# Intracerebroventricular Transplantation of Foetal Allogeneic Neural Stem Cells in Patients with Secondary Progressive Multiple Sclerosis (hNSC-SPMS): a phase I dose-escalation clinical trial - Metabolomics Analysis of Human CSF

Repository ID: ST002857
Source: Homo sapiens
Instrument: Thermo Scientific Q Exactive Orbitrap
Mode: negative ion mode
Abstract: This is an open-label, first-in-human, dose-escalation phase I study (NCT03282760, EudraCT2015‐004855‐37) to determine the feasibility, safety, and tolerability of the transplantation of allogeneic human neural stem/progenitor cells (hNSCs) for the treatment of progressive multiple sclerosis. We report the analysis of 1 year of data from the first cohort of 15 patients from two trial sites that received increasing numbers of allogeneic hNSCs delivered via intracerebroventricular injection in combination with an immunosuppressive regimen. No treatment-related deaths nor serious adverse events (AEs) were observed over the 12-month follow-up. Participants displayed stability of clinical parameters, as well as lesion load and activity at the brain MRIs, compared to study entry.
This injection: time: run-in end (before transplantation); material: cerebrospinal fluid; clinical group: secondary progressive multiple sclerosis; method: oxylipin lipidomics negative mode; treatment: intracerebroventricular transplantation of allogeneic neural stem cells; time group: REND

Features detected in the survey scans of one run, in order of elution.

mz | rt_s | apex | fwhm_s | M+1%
249.978 | 126 | 1.9e5 | 9 | -
121.028 | 126 | 1.3e5 | 182 | -
187.097 | 127 | 2.8e5 | 15 | 10
209.079 | 127 | 5.0e4 | 14 | -
271.119 | 127 | 3.4e4 | 32 | -
221.983 | 127 | 2.2e4 | 7 | -
226.997 | 127 | 3.7e4 | 26 | -
127.039 | 127 | 3.6e4 | 107 | -
369.156 | 128 | 2.5e4 | 8 | -
311.961 | 129 | 4.8e4 | 8 | -
141.055 | 129 | 2.5e4 | 115 | -
313.130 | 129 | 2.1e4 | 18 | -
299.935 | 129 | 2.0e5 | 5 | -
431.962 | 129 | 1.2e5 | 4 | 21
419.978 | 129 | 1.0e5 | 3 | -
253.015 | 129 | 9.0e4 | 4 | -
291.903 | 129 | 5.6e4 | 5 | -
407.984 | 129 | 4.8e4 | 3 | -
421.975 | 129 | 4.2e4 | 3 | -
265.965 | 129 | 3.9e4 | 5 | -
255.124 | 129 | 3.3e4 | 25 | -
285.135 | 129 | 3.0e4 | 25 | -
306.931 | 129 | 2.4e4 | 2 | -
443.957 | 129 | 2.2e4 | 2 | -
351.974 | 129 | 2.1e4 | 4 | -
327.145 | 129 | 2.1e4 | 16 | -
283.119 | 129 | 2.0e4 | 24 | -
211.046 | 130 | 2.3e5 | 3 | -
382.006 | 130 | 1.4e5 | 3 | 25
220.976 | 130 | 1.3e5 | 4 | -
451.988 | 130 | 1.3e5 | 3 | 25
307.948 | 130 | 9.6e4 | 5 | -
254.937 | 130 | 8.9e4 | 5 | -
243.124 | 130 | 8.0e4 | 11 | -
247.963 | 130 | 7.7e4 | 5 | -
355.047 | 130 | 6.1e4 | 3 | -
375.054 | 130 | 5.1e4 | 3 | -
223.974 | 130 | 4.5e4 | 4 | -
441.959 | 130 | 3.9e4 | 3 | -
216.124 | 130 | 3.4e4 | 144 | -
150.012 | 130 | 3.2e4 | 9 | -
499.950 | 130 | 3.1e4 | 4 | -
315.929 | 130 | 3.1e4 | 5 | -
212.045 | 130 | 2.7e4 | 2 | -
312.934 | 130 | 2.5e4 | 2 | -
263.009 | 130 | 2.4e4 | 74 | -
305.969 | 130 | 2.2e4 | 3 | -
255.011 | 130 | 2.3e5 | 4 | -
281.010 | 130 | 1.6e5 | 4 | -
310.963 | 130 | 9.0e4 | 6 | -
310.931 | 130 | 7.8e4 | 4 | -
227.016 | 130 | 6.1e4 | 5 | -
267.964 | 130 | 5.6e4 | 4 | -
227.092 | 130 | 5.4e4 | 17 | -
278.994 | 130 | 4.9e4 | 4 | -
304.933 | 130 | 4.0e4 | 3 | -
307.932 | 130 | 3.8e4 | 3 | -
169.086 | 130 | 3.6e4 | 84 | -
183.102 | 130 | 3.5e4 | 40 | -
279.031 | 130 | 3.4e4 | 5 | -
496.015 | 130 | 3.2e4 | 3 | -
315.920 | 130 | 3.1e4 | 4 | -
381.026 | 130 | 2.8e4 | 3 | -
289.906 | 130 | 7.8e4 | 5 | -
359.946 | 130 | 7.5e4 | 6 | -
308.931 | 130 | 4.8e4 | 3 | -
241.108 | 130 | 4.2e4 | 37 | -
349.917 | 130 | 4.1e4 | 5 | -
225.113 | 130 | 3.6e4 | 21 | -
256.934 | 130 | 3.4e4 | 4 | -
211.097 | 130 | 3.1e4 | 22 | -
420.978 | 130 | 2.6e4 | 3 | -
377.951 | 130 | 2.5e4 | 7 | -
266.963 | 130 | 2.5e4 | 3 | -
315.145 | 130 | 2.5e4 | 26 | -
227.201 | 130 | 2.2e4 | 80 | -
313.941 | 130 | 2.2e4 | 5 | -
326.926 | 130 | 2.1e4 | 3 | -
355.988 | 131 | 1.2e5 | 6 | 20
541.266 | 131 | 4.9e4 | 3 | -
307.969 | 131 | 4.8e4 | 5 | -
322.000 | 131 | 3.6e4 | 6 | -
345.959 | 131 | 3.0e4 | 7 | -
299.150 | 131 | 3.0e4 | 26 | -
229.011 | 131 | 2.8e4 | 3 | -
307.984 | 131 | 1.8e5 | 6 | -
281.969 | 131 | 8.6e4 | 7 | -
301.932 | 131 | 8.1e4 | 6 | -
248.947 | 131 | 2.5e4 | 3 | -
300.934 | 131 | 2.3e4 | 5 | -
262.970 | 131 | 2.2e4 | 3 | -
257.103 | 131 | 4.9e4 | 22 | -
335.889 | 131 | 3.6e4 | 6 | -
265.974 | 131 | 2.5e4 | 5 | -
144.045 | 131 | 2.2e4 | 16 | -
156.998 | 132 | 3.5e4 | 97 | -
273.081 | 132 | 4.4e4 | 3 | -
422.071 | 132 | 3.7e4 | 3 | -
348.034 | 133 | 3.5e4 | 3 | -
185.100 | 133 | 2.8e4 | 2 | -
409.224 | 133 | 4.9e4 | 2 | -
138.019 | 134 | 7.0e4 | 5 | -
145.086 | 134 | 7.6e4 | 74 | -
311.150 | 134 | 2.3e4 | 8 | -
149.060 | 134 | 2.2e4 | 28 | -
214.145 | 135 | 2.3e5 | 3 | 12
153.091 | 135 | 3.7e4 | 18 | -
168.989 | 135 | 2.7e4 | 21 | -
435.082 | 135 | 2.4e4 | 91 | -
210.950 | 135 | 2.1e4 | 77 | -
223.376 | 135 | 1.3e5 | 3 | -
331.924 | 135 | 1.3e5 | 3 | -
222.684 | 135 | 7.6e4 | 3 | -
583.139 | 135 | 6.5e4 | 100 | -
465.110 | 135 | 5.0e4 | 111 | -
539.250 | 135 | 4.5e4 | 3 | -
340.955 | 135 | 3.4e4 | 2 | -
383.983 | 135 | 2.5e4 | 2 | -
236.912 | 135 | 2.4e4 | 54 | -
329.161 | 135 | 2.3e4 | 28 | -
335.961 | 135 | 2.2e4 | 8 | -
213.038 | 135 | 2.0e4 | 17 | -
329.927 | 135 | 2.8e5 | 3 | -
535.997 | 135 | 2.4e5 | 2 | 39
339.956 | 135 | 2.3e5 | 3 | -
277.016 | 135 | 2.3e5 | 3 | -
242.038 | 135 | 1.8e5 | 3 | -
226.007 | 135 | 1.5e5 | 3 | -
243.036 | 135 | 1.5e5 | 3 | -
287.045 | 135 | 1.3e5 | 3 | -
227.004 | 135 | 1.2e5 | 3 | -
279.013 | 135 | 9.2e4 | 3 | -
343.962 | 135 | 8.8e4 | 3 | -
222.679 | 135 | 8.7e4 | 2 | -
365.904 | 135 | 8.5e4 | 3 | -
311.003 | 135 | 7.7e4 | 3 | -
291.016 | 135 | 7.6e4 | 3 | -
485.978 | 135 | 7.4e4 | 3 | 28
340.965 | 135 | 7.4e4 | 3 | -
367.901 | 135 | 7.0e4 | 3 | -
199.097 | 135 | 7.0e4 | 26 | -
296.959 | 135 | 5.4e4 | 3 | -
459.999 | 135 | 5.3e4 | 2 | -
330.926 | 135 | 5.1e4 | 3 | -
309.014 | 135 | 4.8e4 | 3 | -
366.985 | 135 | 4.6e4 | 2 | -
285.004 | 135 | 4.5e4 | 3 | -
594.123 | 135 | 4.2e4 | 91 | -
331.009 | 135 | 3.8e4 | 2 | -
125.096 | 135 | 3.7e4 | 14 | -
389.939 | 135 | 3.6e4 | 3 | -
333.934 | 135 | 3.4e4 | 2 | -
342.964 | 135 | 3.2e4 | 2 | -
297.956 | 135 | 3.1e4 | 2 | -
298.954 | 135 | 3.1e4 | 2 | -
278.015 | 135 | 2.9e4 | 2 | -
283.086 | 135 | 2.6e4 | 2 | -
294.958 | 135 | 2.5e4 | 2 | -
324.992 | 135 | 2.5e4 | 2 | -
330.935 | 135 | 2.4e4 | 1 | -
253.217 | 135 | 2.1e4 | 19 | -
228.994 | 136 | 2.9e5 | 3 | -
132.991 | 136 | 2.6e5 | 3 | -
166.993 | 136 | 7.1e4 | 3 | -
118.926 | 136 | 7.1e4 | 5 | -
257.140 | 136 | 6.2e4 | 19 | -
152.978 | 136 | 5.4e4 | 71 | -
446.085 | 136 | 5.0e4 | 78 | -
331.071 | 136 | 3.8e4 | 3 | -
507.960 | 136 | 3.4e4 | 3 | -
348.974 | 136 | 3.3e4 | 1 | -
270.216 | 136 | 2.7e4 | 90 | -
152.071 | 136 | 2.5e4 | 5 | -
250.976 | 136 | 2.3e4 | 2 | -
301.166 | 136 | 2.3e4 | 21 | -
136.909 | 136 | 2.0e4 | 13 | -
213.113 | 136 | 5.7e4 | 40 | -
231.932 | 136 | 3.4e4 | 143 | -
183.246 | 136 | 3.4e4 | 2 | -
197.082 | 136 | 2.7e4 | 44 | -
172.105 | 136 | 2.6e4 | 18 | -
186.929 | 136 | 2.1e4 | 8 | -
419.051 | 136 | 2.1e4 | 5 | -
731.178 | 136 | 3.1e4 | 78 | 49
409.223 | 137 | 8.0e4 | 2 | -
273.135 | 137 | 3.2e4 | 61 | -
331.224 | 137 | 3.1e4 | 2 | -
744.141 | 137 | 2.4e4 | 78 | -
240.064 | 137 | 4.8e4 | 94 | -
239.091 | 137 | 3.1e4 | 29 | -
267.929 | 137 | 3.0e4 | 67 | -
171.946 | 137 | 2.5e4 | 67 | -
207.931 | 138 | 6.3e4 | 71 | -
245.140 | 138 | 3.5e4 | 19 | -
500.091 | 138 | 3.5e4 | 90 | -
329.901 | 138 | 2.0e4 | 14 | -
171.102 | 139 | 2.3e5 | 27 | -
226.997 | 139 | 4.2e4 | 72 | -
175.959 | 139 | 3.6e4 | 95 | -
185.042 | 139 | 2.6e4 | 87 | -
297.075 | 139 | 2.9e5 | 3 | 8
406.021 | 139 | 1.1e5 | 3 | 20
361.024 | 139 | 8.8e4 | 3 | -
150.988 | 139 | 7.4e4 | 3 | -
385.964 | 139 | 7.3e4 | 3 | -
118.926 | 139 | 6.9e4 | 5 | -
364.022 | 139 | 6.8e4 | 3 | -
506.037 | 139 | 6.3e4 | 3 | -
351.131 | 139 | 5.6e4 | 3 | -
395.992 | 139 | 4.8e4 | 3 | -
576.116 | 139 | 4.7e4 | 2 | -
323.054 | 139 | 4.1e4 | 3 | -
243.088 | 139 | 3.0e4 | 3 | -
305.088 | 139 | 2.8e4 | 5 | -
404.042 | 139 | 2.8e4 | 3 | -
333.963 | 139 | 2.6e4 | 49 | -
199.022 | 139 | 2.6e4 | 65 | -
480.058 | 139 | 2.5e4 | 2 | -
229.069 | 139 | 2.3e4 | 72 | -
351.069 | 139 | 2.3e4 | 3 | -
315.084 | 139 | 2.2e4 | 2 | -
552.149 | 139 | 2.2e4 | 44 | -
313.166 | 139 | 2.1e4 | 36 | -
474.009 | 139 | 2.1e4 | 3 | -
387.961 | 139 | 5.0e4 | 3 | -
259.083 | 139 | 4.5e4 | 6 | -
341.065 | 139 | 4.2e4 | 3 | -
363.024 | 139 | 3.3e4 | 3 | -
405.192 | 139 | 3.1e4 | 2 | -
350.995 | 139 | 2.5e4 | 2 | -
143.034 | 139 | 2.3e4 | 43 | -
487.183 | 139 | 2.3e4 | 2 | -
303.145 | 140 | 3.8e4 | 5 | -
282.995 | 140 | 2.6e4 | 3 | -
302.005 | 140 | 2.3e4 | 3 | -
303.003 | 140 | 2.1e4 | 2 | -
301.006 | 140 | 1.2e5 | 4 | -
300.026 | 140 | 9.3e4 | 3 | -
301.024 | 140 | 6.3e4 | 4 | -
329.074 | 140 | 2.8e4 | 3 | -
357.924 | 141 | 2.9e4 | 66 | -
353.014 | 141 | 2.8e4 | 3 | -
283.156 | 141 | 2.4e4 | 20 | -
573.109 | 141 | 3.3e4 | 85 | -
331.192 | 142 | 7.4e4 | 2 | -
397.178 | 142 | 4.9e4 | 2 | -
225.915 | 142 | 3.4e4 | 62 | -
281.905 | 142 | 2.3e4 | 67 | -
193.050 | 143 | 2.9e4 | 4 | -
428.093 | 143 | 3.4e4 | 4 | -
183.912 | 143 | 2.3e4 | 11 | -
311.127 | 144 | 4.0e4 | 3 | -
465.213 | 144 | 2.6e4 | 5 | -
411.158 | 144 | 2.3e5 | 3 | 23
171.019 | 144 | 3.5e4 | 149 | -
303.989 | 145 | 1.1e5 | 72 | -
118.926 | 145 | 5.7e4 | 5 | -
269.140 | 145 | 2.8e4 | 22 | -
645.131 | 145 | 2.4e4 | 83 | -
231.968 | 145 | 2.2e4 | 42 | -
189.956 | 145 | 2.2e4 | 60 | -
290.941 | 145 | 2.1e4 | 36 | -
235.944 | 145 | 1.0e5 | 70 | -
551.148 | 145 | 4.6e4 | 84 | -
329.927 | 145 | 4.4e4 | 3 | -
447.064 | 145 | 3.8e4 | 9 | -
511.117 | 145 | 3.1e4 | 137 | -
355.029 | 145 | 2.9e4 | 1 | -
179.071 | 145 | 2.6e4 | 133 | -
403.198 | 145 | 2.3e4 | 5 | -
182.118 | 145 | 2.1e4 | 68 | -
226.007 | 145 | 2.1e5 | 3 | -
375.933 | 145 | 1.7e5 | 3 | 19
242.038 | 145 | 1.6e5 | 3 | -
223.376 | 145 | 1.5e5 | 2 | -
291.016 | 145 | 1.5e5 | 3 | -
227.004 | 145 | 1.4e5 | 3 | -
385.962 | 145 | 1.4e5 | 3 | 22
277.016 | 145 | 1.3e5 | 2 | -
357.008 | 145 | 1.2e5 | 3 | 15
222.679 | 145 | 1.1e5 | 2 | -
340.964 | 145 | 1.0e5 | 3 | 23
331.009 | 145 | 9.3e4 | 3 | -
343.962 | 145 | 9.1e4 | 3 | -
287.045 | 145 | 7.9e4 | 3 | -
485.978 | 145 | 6.5e4 | 2 | -
279.013 | 145 | 6.2e4 | 2 | -
383.982 | 145 | 5.7e4 | 3 | -
309.014 | 145 | 5.3e4 | 3 | -
145.930 | 145 | 5.1e4 | 48 | -
330.936 | 145 | 3.5e4 | 2 | -
283.086 | 145 | 3.4e4 | 3 | -
459.999 | 145 | 3.3e4 | 3 | -
369.898 | 145 | 3.2e4 | 3 | -
331.071 | 145 | 3.2e4 | 2 | -
286.970 | 145 | 3.0e4 | 91 | -
267.072 | 145 | 2.8e4 | 96 | -
154.995 | 145 | 2.8e4 | 54 | -
339.956 | 145 | 2.7e4 | 2 | -
197.118 | 145 | 2.6e4 | 88 | -
756.075 | 145 | 2.5e4 | 3 | -
335.961 | 145 | 2.3e4 | 2 | -
357.967 | 145 | 2.2e4 | 2 | -
285.943 | 145 | 2.2e4 | 5 | -
344.961 | 145 | 2.2e4 | 3 | -
365.904 | 146 | 2.0e5 | 3 | 23
185.118 | 146 | 1.2e5 | 86 | -
656.161 | 146 | 1.0e5 | 99 | 64
222.684 | 146 | 7.1e4 | 2 | -
227.129 | 146 | 5.2e4 | 60 | -
367.014 | 146 | 2.4e4 | 1 | -
567.089 | 146 | 2.1e4 | 50 | -
300.026 | 146 | 1.2e5 | 3 | -
301.023 | 146 | 9.0e4 | 3 | -
353.014 | 146 | 3.4e4 | 2 | -
421.224 | 146 | 2.3e5 | 2 | 24
405.925 | 146 | 2.6e4 | 2 | -
270.079 | 147 | 1.6e5 | 2 | 17
168.102 | 147 | 4.5e4 | 146 | -
236.096 | 147 | 2.5e4 | 3 | -
327.974 | 147 | 4.9e4 | 4 | -
355.969 | 147 | 2.3e4 | 2 | -
223.094 | 147 | 2.3e4 | 7 | -
216.966 | 147 | 2.5e4 | 98 | -
201.113 | 148 | 1.6e5 | 9 | -
282.995 | 148 | 2.4e4 | 6 | -
301.006 | 149 | 1.4e5 | 3 | -
285.090 | 149 | 3.5e4 | 2 | -
302.005 | 149 | 2.5e4 | 3 | -
303.003 | 149 | 2.1e4 | 2 | -
375.025 | 149 | 2.2e4 | 6 | -
159.102 | 150 | 9.2e4 | 6 | -
585.982 | 150 | 2.3e4 | 50 | -
296.148 | 150 | 2.2e4 | 2 | -
118.926 | 150 | 5.2e4 | 6 | -
417.192 | 150 | 4.7e4 | 2 | -
341.176 | 150 | 4.3e4 | 2 | -
179.936 | 150 | 3.0e4 | 65 | -
421.224 | 151 | 1.3e5 | 2 | 27
301.024 | 151 | 7.5e4 | 3 | -
300.026 | 152 | 9.5e4 | 4 | -
232.988 | 152 | 2.4e4 | 71 | -
178.993 | 153 | 2.2e4 | 63 | -
187.133 | 154 | 5.7e4 | 45 | -
409.224 | 154 | 4.2e4 | 2 | -
237.044 | 154 | 3.1e4 | 3 | -
359.150 | 154 | 2.2e4 | 3 | -
230.956 | 154 | 2.1e4 | 56 | -
130.983 | 155 | 4.4e4 | 146 | -
417.213 | 155 | 5.3e4 | 6 | -
233.947 | 155 | 2.6e4 | 59 | -
253.955 | 156 | 6.1e4 | 64 | -
239.949 | 156 | 3.6e4 | 69 | -
281.950 | 156 | 2.5e4 | 58 | -
533.185 | 156 | 4.6e4 | 2 | -
487.195 | 156 | 3.9e4 | 2 | -
287.151 | 156 | 3.0e4 | 8 | -
477.250 | 156 | 2.7e4 | 2 | -
463.234 | 156 | 1.3e5 | 2 | 26
235.926 | 156 | 1.0e5 | 71 | -
160.892 | 156 | 6.3e4 | 73 | -
487.255 | 156 | 6.1e4 | 3 | 24
239.903 | 156 | 4.6e4 | 70 | -
436.198 | 156 | 3.5e4 | 2 | -
457.234 | 156 | 3.1e4 | 2 | -
373.202 | 156 | 2.2e4 | 2 | -
164.930 | 157 | 3.1e4 | 64 | -
152.034 | 157 | 2.0e4 | 27 | -
193.090 | 158 | 9.0e4 | 2 | 24
587.979 | 158 | 2.2e4 | 54 | -
660.001 | 158 | 2.2e4 | 49 | -
144.922 | 158 | 5.4e4 | 102 | -
271.156 | 158 | 5.7e4 | 9 | -
118.926 | 158 | 5.7e4 | 7 | -
297.147 | 159 | 2.5e5 | 2 | 13
242.038 | 159 | 1.9e5 | 2 | -
211.046 | 159 | 1.8e5 | 3 | -
243.036 | 159 | 1.6e5 | 2 | -
168.999 | 159 | 9.5e4 | 2 | -
385.962 | 159 | 5.3e4 | 2 | -
151.988 | 159 | 5.0e4 | 3 | -
365.904 | 159 | 3.8e4 | 2 | -
277.016 | 159 | 3.6e4 | 2 | -
152.985 | 159 | 3.3e4 | 2 | -
152.967 | 159 | 3.3e4 | 2 | -
343.962 | 159 | 2.6e4 | 2 | -
375.933 | 159 | 2.4e4 | 2 | -
287.045 | 159 | 2.9e5 | 2 | -
411.239 | 159 | 6.9e4 | 2 | -
288.044 | 159 | 3.5e4 | 2 | -
289.042 | 159 | 2.8e4 | 2 | -
340.964 | 159 | 2.7e4 | 2 | -
367.901 | 159 | 2.7e4 | 2 | -
213.025 | 159 | 2.1e4 | 2 | -
127.039 | 160 | 2.6e4 | 2 | -
285.171 | 160 | 2.1e4 | 21 | -
170.832 | 160 | 3.4e4 | 80 | -
215.129 | 161 | 1.4e5 | 10 | 12
178.977 | 161 | 1.2e5 | 71 | -
127.039 | 161 | 2.6e4 | 2 | -
